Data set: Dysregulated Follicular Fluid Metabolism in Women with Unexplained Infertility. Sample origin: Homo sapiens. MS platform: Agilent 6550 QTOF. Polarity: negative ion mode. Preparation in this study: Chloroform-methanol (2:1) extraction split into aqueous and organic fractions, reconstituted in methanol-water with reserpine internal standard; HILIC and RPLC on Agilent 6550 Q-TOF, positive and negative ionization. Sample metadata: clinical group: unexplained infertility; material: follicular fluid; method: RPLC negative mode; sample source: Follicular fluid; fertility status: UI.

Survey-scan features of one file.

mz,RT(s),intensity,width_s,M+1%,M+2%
312.882,1049,4.9e2,16,-,-
114.931,1049,4.6e2,18,-,-
188.981,1049,4.2e2,9,-,-
155.924,1049,4.1e2,10,-,-
244.981,1049,2.8e2,7,-,-
212.894,1050,1.9e3,32,-,-
168.948,1050,1.7e3,31,-,-
168.852,1050,1.6e3,14,-,-
166.856,1050,1.2e3,14,-,-
200.961,1050,7.2e2,22,-,-
238.893,1050,7.2e2,29,-,-
222.922,1050,5.3e2,11,-,-
264.780,1050,5.2e2,30,-,-
258.818,1050,4.1e2,7,-,-
130.924,1052,3.0e3,33,-,-
170.944,1052,2.1e3,31,-,-
200.920,1052,1.4e3,26,-,-
205.838,1052,1.0e3,54,-,-
180.879,1052,7.0e2,14,-,-
230.955,1052,5.0e2,30,-,-
217.848,1052,3.8e2,16,-,-
164.909,1052,3.2e2,7,-,-
122.893,1053,8.4e2,20,-,-
220.849,1053,6.9e2,27,-,-
100.956,1053,4.9e2,13,-,-
196.943,1053,4.4e2,23,-,-
312.910,1053,4.3e2,12,-,-
118.924,1053,3.9e2,13,-,-
310.913,1053,3.2e2,7,-,-
194.928,1054,2.7e3,41,-,-
220.926,1054,2.0e3,34,-,-
223.845,1054,1.7e3,51,-,-
154.958,1054,1.6e3,71,-,-
182.954,1054,1.1e3,31,-,-
202.919,1054,5.8e2,6,-,-
121.028,1054,3.9e2,7,-,-
172.925,1055,3.4e3,34,-,-
184.950,1055,1.4e3,32,-,-
152.978,1055,1.2e3,26,-,-
180.973,1055,1.0e3,23,-,-
116.950,1055,1.0e3,34,-,-
214.925,1055,7.0e2,32,-,-
138.944,1055,6.1e2,15,-,-
186.874,1055,6.0e2,61,-,-
225.844,1055,5.3e2,21,-,-
286.878,1055,5.3e2,21,-,-
127.001,1055,3.4e2,7,-,-
218.930,1056,1.6e3,30,-,-
207.836,1056,1.0e3,40,-,-
216.922,1056,8.3e2,45,-,-
268.858,1056,4.2e2,14,-,-
114.954,1058,1.1e3,29,-,-
181.838,1058,5.4e2,16,-,-
196.926,1058,4.2e2,14,-,-
234.931,1059,2.8e3,156,-,-
144.946,1059,1.6e3,36,-,-
252.894,1059,5.7e2,7,-,-
244.817,1059,2.9e2,7,-,-
210.898,1060,3.2e3,34,-,-
154.957,1060,2.0e3,10,-,-
208.902,1060,1.9e3,38,-,-
252.942,1060,1.1e3,53,-,-
250.897,1060,6.7e2,21,-,-
246.925,1060,5.5e2,36,-,-
258.820,1060,3.6e2,13,-,-
328.865,1060,3.1e2,10,-,-
193.931,1060,2.9e2,23,-,-
178.833,1060,2.9e2,10,-,-
176.917,1061,1.8e3,21,-,-
268.912,1061,1.1e3,46,-,-
222.923,1061,6.8e2,11,-,-
280.937,1061,5.6e2,24,-,-
292.901,1061,3.0e2,7,-,-
270.908,1062,2.1e3,150,-,-
232.934,1066,1.0e3,28,-,-
178.956,1066,4.8e2,24,-,-
266.798,1066,3.7e2,9,-,-
288.876,1067,3.1e2,20,-,-
186.999,1067,2.6e2,13,-,-
272.905,1068,9.4e2,61,-,-
252.992,1068,6.3e2,35,-,-
296.907,1068,5.3e2,25,-,-
204.825,1068,3.9e2,10,-,-
170.837,1069,1.2e3,15,-,-
192.886,1069,1.1e3,20,-,-
168.991,1069,4.7e2,7,-,-
235.932,1069,4.7e2,29,-,-
268.799,1070,4.1e2,18,-,-
260.786,1070,3.8e2,20,-,-
310.880,1070,3.2e2,14,-,-
270.984,1070,3.0e2,12,-,-
125.872,1071,7.2e2,45,-,-
154.992,1071,6.5e2,72,-,-
176.962,1071,4.0e2,16,-,-
144.993,1071,3.5e2,11,-,-
261.814,1071,3.2e2,10,-,-
331.920,1072,1.0e3,23,-,-
200.961,1072,3.6e2,15,-,-
209.832,1074,3.6e2,8,-,-
228.860,1076,6.7e2,35,-,-
222.843,1076,5.0e2,24,-,-
186.855,1076,4.5e2,21,-,-
407.901,1076,4.0e2,12,-,-
194.987,1076,3.9e2,31,-,-
230.839,1077,3.8e2,7,-,-
296.949,1078,3.8e2,10,-,-
236.912,1079,1.0e3,17,-,-
188.981,1079,9.9e2,35,-,-
192.883,1079,9.2e2,8,-,-
173.842,1079,5.9e2,12,-,-
176.998,1079,3.5e2,10,-,-
170.833,1080,1.3e3,27,-,-
172.879,1080,7.3e2,26,-,-
266.798,1080,3.5e2,11,-,-
127.869,1080,3.2e2,17,-,-
302.987,1080,3.1e2,12,-,-
332.917,1081,8.0e2,73,-,-
238.979,1081,5.3e2,15,-,-
138.920,1082,8.8e2,28,-,-
218.928,1082,6.9e2,8,-,-
168.849,1082,4.8e2,5,-,-
264.990,1082,4.3e2,9,-,-
280.985,1082,2.9e2,13,-,-
170.883,1083,1.7e3,51,-,-
188.983,1083,5.8e2,12,-,-
252.888,1083,4.7e2,13,-,-
171.016,1083,3.4e2,8,-,-
377.081,1083,2.5e2,7,-,-
141.869,1084,5.2e2,17,-,-
242.986,1084,4.2e2,16,-,-
202.961,1085,7.9e2,6,-,-
138.944,1085,4.6e2,7,-,-
280.939,1085,3.8e2,18,-,-
253.826,1086,5.4e2,16,-,-
176.913,1088,8.9e2,17,-,-
264.783,1088,5.1e2,10,-,-
296.908,1088,2.6e2,11,-,-
177.841,1089,6.4e2,35,-,-
187.869,1091,2.5e2,8,-,-
348.887,1092,7.1e2,77,-,-
170.844,1093,7.9e2,5,-,-
180.973,1093,6.5e2,11,-,-
408.898,1093,4.1e2,61,-,-
310.882,1094,3.6e2,12,-,-
159.843,1096,8.8e2,8,-,-
172.957,1096,6.6e2,103,-,-
302.990,1096,2.7e2,12,-,-
176.917,1098,1.1e3,33,-,-
181.838,1100,4.1e2,13,-,-
312.882,1101,8.1e2,35,-,-
258.820,1101,5.8e2,27,-,-
220.987,1101,5.2e2,11,-,-
126.903,1101,5.0e2,12,-,-
216.920,1102,6.2e2,22,-,-
256.822,1103,6.0e2,30,-,-
172.879,1103,5.4e2,19,-,-
260.787,1103,4.7e2,18,-,-
254.769,1104,7.3e2,31,-,-
268.798,1105,5.0e2,33,-,-
347.891,1105,3.8e2,7,-,-
186.999,1105,3.6e2,24,-,-
168.990,1105,3.4e2,10,-,-
177.844,1106,5.0e2,16,-,-
210.930,1106,4.4e2,22,-,-
212.857,1107,3.6e2,12,-,-
266.793,1108,4.3e2,12,-,-
192.884,1112,9.0e2,26,-,-
186.873,1112,4.6e2,12,-,-
204.824,1113,5.3e2,95,-,-
268.986,1113,3.4e2,15,-,-
114.953,1114,5.0e2,10,-,-
216.990,1114,3.5e2,14,-,-
194.987,1115,6.3e2,11,-,-
152.978,1117,5.9e2,94,-,-
218.927,1117,5.4e2,7,-,-
180.987,1118,5.8e2,6,-,-
171.018,1118,4.3e2,27,-,-
214.994,1118,3.3e2,18,-,-
177.842,1119,7.5e2,49,-,-
230.984,1119,6.5e2,8,-,-
254.769,1119,6.3e2,78,-,-
270.797,1119,3.7e2,9,-,-
154.958,1120,8.7e2,9,-,-
228.989,1121,3.3e2,8,-,-
116.949,1124,7.8e2,22,-,-
258.763,1125,7.4e2,62,-,-
121.029,1125,5.4e2,20,-,-
218.987,1125,5.1e2,43,-,-
237.090,1125,4.3e2,33,-,-
184.875,1126,1.3e3,41,-,-
217.849,1126,8.1e2,53,-,-
260.784,1126,6.7e2,41,-,-
253.825,1126,4.7e2,31,-,-
258.921,1126,3.6e2,17,-,-
232.927,1128,1.1e3,48,-,-
154.955,1128,9.0e2,14,-,-
126.903,1128,5.0e2,28,-,-
110.924,1128,3.4e2,15,-,-
223.839,1129,1.5e3,176,-,-
264.781,1129,9.2e2,53,-,-
